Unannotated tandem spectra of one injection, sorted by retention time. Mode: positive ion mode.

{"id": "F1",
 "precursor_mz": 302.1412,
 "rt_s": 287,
 "data": [[86.0968,5],[107.0503,64],[120.0818,100],[302.1401,64]]}

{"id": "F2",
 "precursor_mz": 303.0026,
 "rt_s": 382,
 "data": [[164.0178,4],[179.9956,4],[207.9904,9],[212.0215,12],[240.9700,55],[255.9937,100]]}

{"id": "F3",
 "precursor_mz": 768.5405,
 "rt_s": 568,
 "data": [[376.2606,46],[393.2871,17],[398.2423,100],[582.8580,2]]}

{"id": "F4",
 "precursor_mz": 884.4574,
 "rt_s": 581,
 "data": [[70.0654,10],[120.0814,10],[215.1043,70],[217.1350,43],[245.1300,43],[261.1618,11],[294.1457,2],[310.1784,18],[313.1572,21],[328.1878,12],[362.1738,7],[410.2091,42],[475.2574,7],[884.4515,100]]}

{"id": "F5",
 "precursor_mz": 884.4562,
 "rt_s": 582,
 "data": [[70.0651,16],[120.0821,16],[197.0934,25],[215.1041,99],[217.1344,60],[233.1666,11],[245.1299,59],[261.1606,15],[310.1775,23],[313.1559,29],[328.1887,14],[344.1610,10],[410.2083,57],[884.4515,100]]}

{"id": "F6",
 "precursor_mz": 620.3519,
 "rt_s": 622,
 "data": [[95.0864,4],[287.2020,16],[337.2386,100],[355.2491,23],[363.1869,18],[407.1760,21],[420.2264,12],[439.2016,27]]}

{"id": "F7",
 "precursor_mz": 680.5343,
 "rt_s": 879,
 "data": [[231.1440,9],[350.2588,42],[353.2670,100],[515.3959,23]]}

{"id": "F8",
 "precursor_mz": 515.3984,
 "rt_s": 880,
 "data": [[71.0855,4],[85.1018,7],[112.0288,38],[131.0022,17],[223.0502,28],[231.1441,49],[295.1954,23],[313.2060,14],[331.2174,10],[350.2589,100],[359.2642,2],[387.2430,20],[515.3961,39]]}

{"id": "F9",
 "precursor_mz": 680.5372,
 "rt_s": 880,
 "data": [[231.1444,10],[350.2591,59],[350.7611,25],[353.2673,100],[387.2428,2],[515.3955,23]]}

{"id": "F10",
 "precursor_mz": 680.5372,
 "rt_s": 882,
 "data": [[231.1443,9],[350.2595,59],[353.2674,100],[387.2432,2],[515.3965,23]]}

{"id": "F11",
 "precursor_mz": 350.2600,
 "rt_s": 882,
 "data": [[95.0864,11],[112.0292,27],[131.0026,78],[231.1449,17],[239.2380,13],[295.1957,52],[313.2079,36],[331.2171,31],[350.2592,100]]}

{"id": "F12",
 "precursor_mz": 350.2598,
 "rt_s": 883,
 "data": [[95.0867,15],[112.0288,43],[131.0027,100],[295.1956,62],[313.2067,54],[350.2594,94]]}

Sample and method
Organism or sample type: Burkholderia cenocepacia
Mass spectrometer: impact II
Sample: extract: C18 solid-phase extraction; medium: SCFM2; treatment: vehicle (DMSO); time: 24 h; strain: C5424
Project: Burkholderia trimethoprim SCFM2vsLB
Keywords: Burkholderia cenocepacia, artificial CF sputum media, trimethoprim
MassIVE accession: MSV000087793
